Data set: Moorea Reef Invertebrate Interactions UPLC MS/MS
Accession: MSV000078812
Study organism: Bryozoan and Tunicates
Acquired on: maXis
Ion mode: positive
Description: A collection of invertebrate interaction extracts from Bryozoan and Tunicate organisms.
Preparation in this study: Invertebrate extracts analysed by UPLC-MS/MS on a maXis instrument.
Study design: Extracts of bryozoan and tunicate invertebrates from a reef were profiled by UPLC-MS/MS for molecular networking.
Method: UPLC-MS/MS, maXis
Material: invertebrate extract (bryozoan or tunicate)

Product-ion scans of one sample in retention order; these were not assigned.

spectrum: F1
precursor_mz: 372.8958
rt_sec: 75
|Peak m/z|Relative %|
|-----|-----|
|372.8931|100.0|
|354.8835|70.9|
|337.8804|66.4|
|338.8800|38.1|
|215.9017|36.6|
|266.9616|36.6|
|317.2243|36.6|
|356.8836|36.6|
|213.9190|35.8|
|230.0942|35.8|
|248.8880|35.1|
|188.9486|34.3|
|282.1799|34.3|
|361.2491|34.3|
|295.2068|32.1|
|336.8659|31.3|
|371.2560|31.3|
|148.0317|30.6|
|165.1106|30.6|
|153.9656|29.9|
|355.8778|29.1|
|356.9374|27.6|
|147.0822|26.9|
|331.2158|26.1|
|134.9381|25.4|
|325.2199|25.4|
|97.0971|23.9|
|308.9925|23.9|

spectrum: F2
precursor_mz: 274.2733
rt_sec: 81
|Peak m/z|Relative %|
|-----|-----|
|216.9384|100.0|
|198.9379|83.7|
|134.9405|65.9|
|248.9392|53.3|
|170.9552|41.5|
|98.9857|40.7|
|228.9416|37.8|
|252.9618|36.3|
|214.9268|35.5|
|212.9108|34.1|
|168.9277|33.3|
|103.0657|32.6|
|152.9544|32.6|
|209.9522|31.1|
|81.0186|30.4|
|116.9307|30.4|
|139.0820|29.6|
|149.0159|28.9|
|160.9887|28.1|
|110.9799|27.4|
|244.9377|27.4|
|138.9578|26.7|
|230.8914|25.9|
|180.9480|24.4|
|228.9270|24.4|
|234.9547|23.0|
|266.9487|23.0|
|211.8673|20.0|

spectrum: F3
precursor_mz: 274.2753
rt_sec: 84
|Peak m/z|Relative %|
|-----|-----|
|234.9520|100.0|
|158.9285|62.7|
|116.9323|55.9|
|194.9099|40.7|
|207.1118|37.9|
|230.9299|36.5|
|242.9187|36.5|
|245.9069|36.5|
|162.9404|35.9|
|130.8821|33.8|
|212.9139|33.8|
|221.9228|33.8|
|235.9541|33.1|
|156.9789|31.7|
|152.9580|29.7|
|170.9267|28.3|
|170.9606|28.3|
|123.1187|27.6|
|194.9364|27.6|
|252.9620|26.2|
|134.9408|25.5|
|53.0741|24.8|
|199.9333|24.8|
|198.9270|24.1|
|240.8986|24.1|
|176.9387|23.4|
|185.9289|23.4|
|211.9398|22.8|

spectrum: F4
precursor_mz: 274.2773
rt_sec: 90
|Peak m/z|Relative %|
|-----|-----|
|244.9295|100.0|
|152.9516|95.6|
|234.9507|93.3|
|194.9057|84.4|
|210.9217|76.7|
|163.9116|71.1|
|134.9460|67.8|
|208.9246|65.6|
|47.0292|60.0|
|184.9727|58.9|
|222.9371|56.7|
|270.9149|55.6|
|223.9479|52.2|
|228.9341|51.1|
|230.9372|51.1|
|140.9153|50.0|
|167.9390|50.0|
|254.9046|48.9|
|261.9322|48.9|
|162.9403|46.7|
|154.9312|44.4|
|130.0618|43.3|
|166.9353|43.3|
|204.9362|43.3|
|234.9133|42.2|
|212.9137|41.1|
|216.9446|41.1|
|172.8144|40.0|

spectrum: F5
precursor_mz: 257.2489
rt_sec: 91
|Peak m/z|Relative %|
|-----|-----|
|198.9141|100.0|
|138.9602|74.5|
|236.9439|61.3|
|238.9422|41.6|
|200.9498|40.9|
|210.9073|40.9|
|142.9829|39.4|
|178.9231|39.4|
|219.9626|38.7|
|118.9178|35.0|
|160.9333|34.3|
|216.9314|34.3|
|253.9498|33.6|
|156.9762|31.4|
|216.0129|31.4|
|156.9799|29.9|
|166.9225|29.2|
|133.9811|28.5|
|194.9086|28.5|
|200.9233|28.5|
|217.8908|27.0|
|135.0214|26.3|
|168.9225|26.3|
|214.9473|26.3|
|156.0656|24.8|
|217.9407|24.8|
|234.9475|21.9|
|218.9372|20.4|

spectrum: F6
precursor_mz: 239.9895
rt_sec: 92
|Peak m/z|Relative %|
|-----|-----|
|200.9471|100.0|
|230.9310|72.7|
|95.0872|46.1|
|196.9119|44.4|
|162.0051|41.0|
|193.9714|39.3|
|193.9409|37.6|
|195.1171|37.6|
|142.9961|36.7|
|165.0086|36.7|
|221.9199|36.7|
|151.0307|35.9|
|119.0872|32.5|
|180.1012|29.9|
|183.9087|29.1|
|232.9302|27.3|
|202.9313|23.9|
|169.9298|23.1|
|198.9559|16.2|

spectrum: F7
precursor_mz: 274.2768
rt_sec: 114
|Peak m/z|Relative %|
|-----|-----|
|234.9637|100.0|
|233.0847|68.4|
|252.9175|57.9|
|149.0134|52.6|
|217.0108|52.6|
|251.9284|51.6|
|242.9278|50.5|
|260.9031|50.5|
|134.9428|49.5|
|230.9277|48.4|
|188.9787|47.4|
|216.9386|47.4|
|173.1022|46.3|
|160.9080|44.2|
|162.9378|44.2|
|261.9225|44.2|
|138.0799|43.2|
|198.9246|43.2|
|198.9400|43.2|
|106.0819|41.1|
|194.8474|41.1|
|212.9271|40.0|
|248.9351|40.0|
|185.9396|36.8|
|194.9196|36.8|
|152.9505|34.7|
|158.9283|34.7|
|244.9386|34.7|

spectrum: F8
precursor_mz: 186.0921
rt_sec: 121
|Peak m/z|Relative %|
|-----|-----|
|133.9802|100.0|
|124.9727|65.8|
|152.9539|33.9|
|106.9590|25.1|
|163.9344|23.2|
|142.9819|22.6|
|156.9735|22.6|
|174.9841|22.0|
|176.9781|22.0|
|116.9715|21.2|
|151.9950|18.4|
|119.9414|18.1|
|134.9727|16.9|
|114.9689|16.4|
|115.9667|15.5|
|154.9559|15.5|
|140.9689|15.3|
|128.9707|15.0|
|98.9554|14.7|
|175.9899|14.7|
|134.9473|14.4|
|163.9571|14.1|
|108.9567|13.6|
|158.9710|13.6|
|124.9904|13.3|
|143.9781|13.3|
|111.9563|13.0|
|122.9574|11.3|

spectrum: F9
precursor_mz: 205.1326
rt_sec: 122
|Peak m/z|Relative %|
|-----|-----|
|174.9841|100.0|
|138.9633|88.5|
|200.9437|59.4|
|129.9596|57.3|
|182.9733|55.2|
|135.9958|54.2|
|104.9564|47.9|
|184.9724|47.9|
|122.9507|46.9|
|168.9248|45.8|
|151.9311|43.8|
|156.9685|43.8|
|116.9284|41.7|
|139.9604|41.7|
|175.9765|32.3|

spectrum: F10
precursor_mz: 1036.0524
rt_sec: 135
|Peak m/z|Relative %|
|-----|-----|
|943.9930|100.0|
|115.0369|67.9|
|944.9938|50.0|
|852.1215|24.6|
|789.6367|21.6|
|859.6744|20.9|
|789.0611|19.4|
|945.8174|16.4|
|115.1054|8.2|
|982.8560|7.5|

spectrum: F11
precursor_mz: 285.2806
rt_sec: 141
|Peak m/z|Relative %|
|-----|-----|
|269.9169|100.0|
|244.9372|61.5|
|225.9043|49.6|
|263.9087|49.6|
|260.9156|47.0|
|195.9258|46.1|
|186.9822|40.2|
|237.9006|39.3|
|281.9089|38.5|
|267.7189|35.0|
|186.9385|34.2|
|197.0131|34.2|
|207.0397|34.2|
|129.1197|33.3|
|97.0656|31.6|
|152.9527|31.6|
|214.7544|31.6|
|234.9037|29.1|
|264.9113|28.2|
|257.8884|26.5|
|234.9647|21.4|
|254.9137|17.1|
|274.3354|13.7|

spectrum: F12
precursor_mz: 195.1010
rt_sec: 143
|Peak m/z|Relative %|
|-----|-----|
|174.9731|100.0|
|170.9618|35.6|
|156.9631|28.5|
|140.9246|19.1|
|134.9440|17.8|
|173.9746|17.4|
|146.9688|17.1|
|149.0133|16.8|
|141.9536|15.1|
|152.9470|14.8|
|169.9268|13.8|
|116.9285|13.4|
|136.9742|13.4|
|175.1203|13.4|
|156.9114|13.1|
|120.9521|12.8|
|140.9601|12.4|
|176.9809|12.1|
|175.0018|11.7|
|142.0128|11.4|
|110.0953|10.1|
|187.0260|9.1|
|176.8326|7.4|
|118.9611|7.0|
